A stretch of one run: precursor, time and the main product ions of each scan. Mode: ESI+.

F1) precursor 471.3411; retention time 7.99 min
95.0891:50 119.0934:64 157.1017:54 178.1784:46 179.1002:48 195.0814:62 205.1174:44 237.1091:52 245.0745:45 312.1673:48 321.2770:290 322.2738:200 335.1881:45 456.2578:50 471.3450:999

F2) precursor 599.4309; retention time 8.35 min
197.0806:20 319.1929:139 320.1949:60 337.2046:999 338.2071:186 339.2046:32 355.2152:169 356.2129:56 360.2184:21

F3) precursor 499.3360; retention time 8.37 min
97.0738:60 123.0463:47 135.1159:54 155.0121:51 161.1295:42 185.0798:59 210.1404:53 237.1087:47 242.0584:45 267.1265:43 337.1765:41 337.2099:66 351.2102:49 365.0626:48 372.9711:52 481.3476:45 499.3382:999

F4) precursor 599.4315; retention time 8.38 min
206.0645:20 319.1913:188 320.1971:40 325.2120:64 337.2023:999 338.2055:188 355.2111:141 356.2202:29

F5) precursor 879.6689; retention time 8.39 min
319.1920:140 337.2029:999 338.2052:170 339.2078:37 355.2126:148 356.2166:29 599.4327:54

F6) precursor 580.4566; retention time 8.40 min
95.0918:44 97.1044:61 111.1190:78 125.1024:53 129.1005:49 133.0885:49 135.1180:75 138.1365:54 141.0931:44 153.1236:60 163.1467:76 165.1256:134 175.1468:53 189.1721:43 191.1809:43 193.0782:56 211.0977:43 217.1255:46 222.1466:46 240.2641:43 263.2373:186 265.1042:46 269.2299:49 277.1439:52 279.2376:42 319.1915:143 321.2238:51 337.2032:999 338.2080:148 341.2031:52 355.2025:50 395.2400:48 407.2231:48 450.3668:56 515.3500:52 551.4175:48

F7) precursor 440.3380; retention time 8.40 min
140.0647:69 141.0960:65 149.1337:53 151.0831:105 151.1164:50 155.0115:49 155.1128:57 167.0725:46 173.1062:49 175.1458:53 177.0981:95 179.0723:48 179.1050:68 179.1464:70 181.0876:53 188.0719:66 189.1758:52 193.1556:49 221.1258:54 222.0736:52 225.0726:67 263.2269:86 271.1671:49 293.1460:65 319.1905:87 320.1981:49 337.2038:999 338.2053:267 339.2231:46 355.2130:151 423.2799:55 438.1434:49

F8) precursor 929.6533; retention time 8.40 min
87.0867:51 124.0825:63 125.0219:53 133.0831:59 177.1131:89 191.1383:73 213.1550:60 223.1374:56 231.0560:72 245.1312:58 279.1210:60 301.1605:51 319.2176:50 323.2312:65 325.1255:54 325.2090:999 326.2138:175 337.2812:151 338.2631:59 339.2760:54 369.8147:55 370.2213:58 531.2631:50 543.3622:62 552.3746:49 627.4414:220 645.4164:49 927.5410:50 929.6481:231

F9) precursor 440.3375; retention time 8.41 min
91.0617:56 97.1057:55 107.0919:52 109.1005:60 111.1232:64 123.0431:55 131.0897:59 133.1035:66 135.1192:68 147.1146:53 162.8913:53 179.0731:55 181.0842:66 195.0614:49 197.0802:54 201.1248:83 221.0813:50 223.0963:49 227.1474:49 231.1710:52 237.1075:60 246.2328:54 317.1858:49 319.1898:72 320.1888:66 327.1506:56 337.2023:999 338.2072:198 339.2090:58 348.0685:49 355.2115:146 360.2196:60 361.1902:55 372.1614:60 383.2712:56 423.3131:49

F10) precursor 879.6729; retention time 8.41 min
89.0632:35 107.0889:40 109.1005:21 157.1233:22 165.0967:30 177.1169:56 191.1253:42 203.1572:21 205.1388:26 207.1518:20 211.0982:23 244.1301:24 253.0994:22 317.1755:30 318.1931:23 319.1635:23 319.1970:148 320.1974:65 337.1213:24 337.2024:999 338.2071:184 339.2044:29 345.1951:29 353.1123:21 355.2095:200 360.2187:26 362.2351:22 379.1818:21 455.2437:29 539.2933:23 599.4274:49 600.4332:53 848.6043:23 877.6246:21

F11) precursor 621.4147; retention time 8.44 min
81.0738:240 89.0553:256 123.0809:228 135.1165:276 136.1267:232 152.1056:244 171.0411:292 195.0899:264 213.1110:244 219.0111:244 241.0629:296 263.1645:264 269.1307:284 279.1565:232 321.2414:260 331.9529:244 333.9513:364 337.2366:999 337.2753:403 339.1721:232 340.1776:292 340.2095:308 343.1424:268 357.9493:240 371.9624:264 393.9629:248 475.9875:491 477.9847:591 504.2877:248 520.3143:248 540.0112:751 558.0233:260 619.3513:252 619.4219:348

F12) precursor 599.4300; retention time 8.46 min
108.0151:35 126.0224:29 137.1302:32 208.0640:29 209.1422:33 213.1150:38 237.1539:35 245.1174:34 280.2286:28 319.1915:169 320.2017:46 325.2138:47 337.2055:999 338.2048:169 339.1999:35 355.2111:102 383.2045:30

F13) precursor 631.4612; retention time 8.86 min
89.0539:43 104.0569:52 149.1018:52 200.1097:48 204.0939:38 279.2198:45 293.1694:37 295.1520:39 305.1628:45 325.2119:116 327.2253:999 328.2221:174 335.2090:50 365.2306:45 524.3077:47 557.4385:36 565.3352:45 631.4623:67

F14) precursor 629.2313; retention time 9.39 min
177.1117:38 179.1441:31 195.0740:36 224.1036:34 253.0934:31 279.1184:31 299.1039:66 331.1010:999 332.1148:118 343.1013:320 344.1089:104 450.8274:31 518.7573:30

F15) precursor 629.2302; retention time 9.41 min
199.0985:46 211.1359:41 213.1178:61 226.9550:100 237.1132:52 250.1677:41 286.9512:41 312.8774:41 322.8696:48 330.8856:41 331.1025:999 332.1093:239 343.1042:253 344.1039:41 352.2097:46 353.1973:41 403.2311:43 514.9126:53 584.5286:55 627.4513:54

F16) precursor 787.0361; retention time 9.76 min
89.0634:102 103.0781:241 115.1161:122 117.0938:102 133.0895:456 143.1096:139 147.1011:110 159.1407:178 171.1224:120 173.1119:98 177.1147:300 186.1259:156 187.1167:138 191.1302:232 205.1434:208 206.1376:117 215.1414:118 217.1808:96 226.9487:178 235.1507:196 238.1548:102 249.1649:105 253.1553:118 257.1391:150 261.1570:155 267.1721:106 273.1775:114 277.1743:124 291.8519:128 301.8568:97 381.2399:106 533.3247:114 558.7814:98 667.4276:103 785.4896:111 787.0394:999

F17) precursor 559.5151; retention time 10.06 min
90.9814:40 158.9648:74 161.0986:58 216.9264:45 219.0157:45 226.9434:55 240.9104:65 267.2293:49 280.9114:51 308.9062:53 323.0568:39 330.8865:76 348.8921:53 370.8715:49 380.8695:51 442.2340:46 557.4314:48 559.5117:999

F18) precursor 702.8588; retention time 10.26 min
90.9807:68 105.0320:50 117.0977:48 133.0889:62 139.0378:42 158.9654:170 177.1164:40 184.0680:41 193.0831:55 203.1015:51 205.1224:42 213.1149:57 215.1483:61 226.9159:47 226.9527:999 227.1255:47 227.9566:43 228.9584:65 248.0847:44 255.1465:41 288.1835:42 294.9315:41 315.1681:51 327.1395:44 351.2250:39 362.9251:161 372.8873:63 373.1986:41 387.2281:46 389.2411:49 430.9098:113 447.2802:48 468.3120:79 488.3006:41 555.3606:42 563.3801:41

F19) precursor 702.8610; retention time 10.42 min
103.0462:43 115.0840:61 119.0856:45 119.1002:42 132.9884:38 135.0126:35 158.9633:90 175.0341:35 181.0805:35 182.8952:40 192.9267:42 203.1607:37 213.1113:58 215.1445:39 223.1215:45 226.9510:999 227.9473:69 228.9666:42 231.0987:35 233.1809:60 267.1747:35 299.1338:37 362.9248:117 404.2262:39 430.9066:112 433.1893:36 447.2923:37 460.8296:37 491.2211:35 519.3005:41 554.8925:38 612.9246:35 621.4308:75 645.5123:39 680.4556:50 695.4201:41

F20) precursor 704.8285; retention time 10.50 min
81.0746:59 177.1093:72 183.1018:85 186.1287:62 193.1368:53 194.9953:56 200.1231:61 200.9512:65 205.1458:56 206.1403:72 215.1271:96 226.9505:999 227.9622:122 233.1744:72 242.9687:58 244.1716:57 267.8438:56 290.1107:59 291.2258:57 294.9343:115 298.9722:67 323.1221:77 362.9250:608 363.9322:84 374.2298:59 430.9146:407 447.2864:86 498.8550:62 498.9007:101 550.3297:66 563.7860:55 621.9150:64 638.4742:84 674.3986:61 701.5523:66 702.5315:74

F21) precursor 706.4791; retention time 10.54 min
115.0774:151 117.0945:221 157.1254:82 158.9658:63 166.0968:70 175.1327:87 180.1066:73 186.1266:166 187.1272:61 195.1114:84 213.1127:99 221.1230:75 226.9517:999 227.9566:87 228.9572:86 233.1754:102 244.1723:114 247.8281:81 273.1876:101 294.9402:202 298.9798:70 308.9918:89 311.1500:102 315.0104:65 342.2201:89 362.9256:293 363.9302:88 369.1634:69 430.9122:366 432.9927:72 433.9838:65 447.2952:62 621.4354:67 663.4745:107 679.4622:67 703.5384:83

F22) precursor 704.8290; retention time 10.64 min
139.0709:49 175.1303:59 176.0649:72 197.1238:43 205.1437:59 210.1197:53 216.1799:47 226.9512:999 233.1738:87 259.1735:56 270.9743:63 294.9391:127 298.9641:65 299.0109:44 356.1788:51 362.9302:411 363.9220:70 364.9109:55 364.9357:57 389.2514:94 393.2694:50 430.9163:471 438.2802:45 447.2897:83 452.9611:45 498.8884:57 505.3524:60 565.3109:55 566.8943:47 585.8740:55 602.4586:56 633.1218:49 633.8992:45 680.4846:45 702.5721:56 703.2645:45

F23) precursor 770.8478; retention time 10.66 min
117.0898:44 119.0985:49 123.0385:43 135.0053:58 158.9672:74 175.0425:81 203.1614:64 205.0974:45 205.1487:40 207.0891:62 216.9262:44 226.9520:999 227.9533:44 250.1603:42 268.1760:46 270.9760:41 271.9842:41 294.9364:146 295.9393:41 325.2017:44 330.6881:40 338.2208:43 345.1655:51 349.2096:41 353.1993:62 362.9280:239 364.8981:57 367.0111:43 413.1812:45 430.9137:167 450.8405:41 499.3619:44 557.9373:52 588.8005:49 701.4577:49 712.6883:45

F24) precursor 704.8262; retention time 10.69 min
133.0368:60 133.0962:60 175.1341:53 181.0869:53 186.1325:75 188.0282:44 215.1419:50 226.9515:999 235.1281:49 253.1134:59 273.1887:75 294.0157:48 294.9331:184 298.9724:69 299.0010:49 362.9214:621 364.9321:53 397.2381:52 428.9268:46 430.9131:510 431.9222:75 437.1808:75 439.2828:52 467.3132:57 487.9315:50 495.3272:60 498.9093:99 501.9658:79 505.3283:55 545.2772:47 566.8844:76 594.7398:46 601.4777:46 634.8764:53 665.3235:47 679.4417:61

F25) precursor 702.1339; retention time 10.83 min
133.0876:55 157.1234:153 186.1194:69 191.1243:53 198.1243:52 210.0866:48 214.9703:46 216.9256:46 226.9507:999 227.9599:92 229.0044:61 229.0450:50 233.1772:66 239.0860:51 270.9677:61 291.2251:65 294.9406:270 362.9248:910 397.1789:57 408.7573:65 430.9116:731 432.9253:48 434.8960:55 463.2271:53 498.9058:101 519.2233:47 566.4894:45 581.6238:55 613.4893:62 621.4171:62 636.5146:55 685.4002:45 699.3241:51

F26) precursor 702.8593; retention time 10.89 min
90.9802:58 102.0949:45 117.0966:36 133.0870:40 139.0217:40 158.9662:193 175.1332:63 177.0517:39 181.0890:38 197.1057:36 213.1067:55 226.9212:81 226.9498:999 227.9520:86 228.9577:51 243.0218:42 294.9403:116 313.1988:36 325.0790:36 331.2070:39 362.9256:211 363.1562:35 389.2617:67 409.7620:78 430.9071:42 437.2692:36 447.3082:41 448.2934:43 462.2204:39 496.8207:46 505.3412:54 545.3665:38 561.3740:35 679.4516:37 685.4625:39 700.5894:41

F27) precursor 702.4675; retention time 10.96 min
147.0921:39 175.1265:49 187.1129:52 191.1219:43 196.1134:54 203.1702:57 209.0670:40 226.9519:999 233.1730:48 241.1149:45 270.9803:41 277.2045:42 294.9442:131 295.1619:41 313.1902:70 313.6984:47 362.9252:856 363.9262:59 405.2344:47 410.7520:47 427.9541:43 430.6639:39 430.9141:831 431.2218:39 431.9354:46 447.2886:53 474.9630:57 475.2837:46 497.2249:41 498.8593:46 498.8940:125 543.3373:48 566.9162:54 573.4759:74 699.5032:48

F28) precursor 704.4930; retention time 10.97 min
186.1234:40 208.0650:44 215.1688:39 226.9516:999 231.1444:35 243.0188:42 270.9854:63 278.1499:41 289.2164:39 294.9395:203 295.1193:37 298.0211:64 301.0239:37 307.1508:35 362.9268:432 363.9340:75 390.9985:36 399.2073:36 430.9119:483 431.9094:61 432.9702:55 498.9104:104 504.9407:36 511.2850:36 532.4744:36 565.3848:43 566.8964:56 701.4518:40

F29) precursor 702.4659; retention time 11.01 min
151.0464:32 160.0882:40 186.1119:46 205.1229:36 216.9238:33 226.8959:60 226.9495:999 233.1793:48 244.1617:34 283.1587:35 294.9346:175 298.0227:74 298.9679:31 301.9856:36 309.1427:33 325.2144:44 362.9236:758 389.2348:42 390.2598:35 411.2776:33 427.1798:31 430.9131:667 431.9221:56 434.9324:39 437.7906:37 440.1743:32 447.2837:81 448.2952:46 468.2239:32 488.3276:32 497.8207:38 498.9018:54 499.8957:39 547.1390:33 547.3372:39 583.5080:31

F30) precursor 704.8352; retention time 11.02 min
99.0868:39 125.0231:38 158.9642:58 199.0964:78 222.1217:42 226.9503:999 244.1681:54 255.1206:40 273.1818:57 287.0853:44 294.9294:171 298.0222:40 298.9760:165 311.1392:61 322.9710:45 328.1349:43 362.9230:772 367.0271:38 409.2584:40 409.7656:56 421.2201:41 430.9086:440 431.2562:43 431.8712:59 434.9428:39 435.1920:37 473.2120:38 494.2845:43 498.8978:89 536.3095:46 566.8864:39 571.1848:53 583.9199:42 596.7858:39 621.4395:39 622.4265:62

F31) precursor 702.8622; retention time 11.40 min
90.9773:56 99.0462:28 105.9992:35 131.1067:32 149.0223:39 158.9633:105 177.1209:29 211.0927:30 226.9518:999 227.9562:49 228.9574:31 254.9836:38 263.0788:30 294.9439:89 298.9714:53 299.1910:28 310.9645:32 330.8842:29 335.1964:32 351.1784:28 362.9260:60 365.1454:41 430.9104:106 432.9043:52 434.0473:32 528.2642:34 529.2028:33 589.0288:28 600.5107:34

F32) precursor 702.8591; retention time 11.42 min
117.0991:37 137.0584:42 145.1188:35 158.9657:143 159.0389:32 175.0397:35 193.0357:32 209.0841:36 213.0939:41 226.9517:999 227.9540:38 235.1286:39 251.1184:34 273.1714:32 277.1397:36 294.9341:82 295.1538:74 323.1884:35 333.1326:32 347.1256:32 353.0559:34 362.9291:121 397.1850:40 430.9161:80 432.9803:32 435.0025:44 441.1995:40 449.2289:35 601.4174:32 636.4869:38 700.6196:34

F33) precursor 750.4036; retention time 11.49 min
135.0037:50 158.9642:27 174.9968:45 179.0660:36 192.1333:26 194.1235:26 221.0676:29 226.9486:110 246.9986:33 270.9765:157 280.9223:30 294.9760:29 309.1800:27 335.2217:35 341.0294:34 351.1693:66 376.8942:30 395.2246:30 413.2039:29 458.2552:30 463.2743:33 685.5747:29 709.3810:999 710.3757:362 711.3791:415 712.3840:190 713.3716:48 726.8466:25

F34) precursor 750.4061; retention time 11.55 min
121.0723:56 133.0859:55 135.0094:59 175.0397:85 177.1110:53 200.9543:80 222.1533:57 222.9561:50 226.9503:417 239.1198:66 240.9459:52 250.1123:64 270.9694:150 288.1945:58 293.1274:55 320.0714:51 341.0646:87 345.1705:57 345.2043:79 352.8836:60 381.1944:70 449.3391:59 474.9558:50 477.9794:51 481.0844:54 507.2456:51 549.2240:56 688.5899:57 709.1819:51 709.3787:999 710.3754:551 711.3821:661 712.3884:264 713.3782:57 725.5003:57 747.5598:52

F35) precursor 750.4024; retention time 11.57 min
103.0793:54 135.0069:55 158.9612:74 211.2049:59 219.0252:54 226.9508:286 270.9783:194 277.1425:56 298.9733:76 307.1151:68 307.1774:95 317.0935:64 338.9909:75 341.1376:56 380.7242:54 409.2159:75 409.2541:56 430.9135:77 511.1620:57 558.8595:55 560.7868:69 687.1017:57 709.3787:999 710.3819:463 711.3750:478 712.3976:170 748.6254:68

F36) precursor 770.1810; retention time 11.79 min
125.1011:68 133.0587:64 135.0051:55 159.1375:104 173.1046:68 211.0941:58 226.9535:459 243.1291:60 267.0730:55 270.9710:128 294.9458:135 296.0149:64 296.9910:60 347.2145:57 351.1771:66 354.1637:60 362.9248:511 383.1268:67 407.2195:85 427.0960:85 430.9136:999 431.9092:95 447.2949:65 465.1137:56 477.2990:55 481.1207:67 495.1037:59 498.8984:269 500.8971:59 566.2259:76 566.8960:68 574.9305:61 589.9088:60 633.0916:58 702.8599:66 767.7367:55

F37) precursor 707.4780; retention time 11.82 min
90.9826:99 103.0154:44 135.0105:66 145.0323:42 158.9672:66 162.0504:47 176.0452:47 177.0928:48 220.1481:60 225.0460:47 230.9852:59 231.0247:48 237.1148:86 263.1606:45 298.0265:59 298.9724:65 303.2312:49 317.0546:41 337.2771:66 338.2812:51 339.2836:49 359.2515:51 371.2535:48 393.1773:49 401.3022:41 403.2519:42 406.1578:48 431.0879:46 435.2287:42 463.3046:55 507.3399:55 607.3943:64 639.4980:999 640.4954:506 641.5032:135 642.5198:43

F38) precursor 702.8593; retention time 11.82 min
124.0350:48 205.1214:39 226.9519:999 229.0809:40 230.9865:44 362.9283:184 382.9742:37 387.3531:49 389.1886:47 390.2085:38 429.1556:37 430.9039:50 639.4960:202

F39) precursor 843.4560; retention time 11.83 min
87.0482:62 90.9816:225 134.9992:71 151.0842:58 152.0806:46 157.1079:57 158.9676:403 159.9699:55 173.1008:53 191.0728:58 199.8354:46 206.1382:50 226.9515:999 267.1201:45 285.0763:46 298.9683:49 301.2055:52 323.1490:43 327.1604:49 329.0803:53 335.1892:65 338.1365:45 362.9291:64 363.8992:45 411.1916:55 418.8833:43 426.2183:54 435.2342:48 443.3019:52 458.1835:59 459.2220:66 495.4465:50 611.5524:52 639.4863:57 777.6146:44

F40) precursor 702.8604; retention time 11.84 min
107.0530:47 123.0418:43 149.0599:53 151.0421:35 158.9646:117 186.9881:43 187.1097:34 191.0331:41 195.1011:51 209.0759:40 213.0534:42 226.9524:999 241.1133:38 253.1037:37 362.9197:120 403.1136:35 429.0815:37 639.4985:80

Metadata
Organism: Mus musculus
Acquired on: maXis 4G
Time: time point 3
Material: feces
Treatment: phenylalanocholic, leucocholic and tyrosocholic acid gavage
Extract: methanol-water (7:3)
Data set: Bile acids gavage experiment
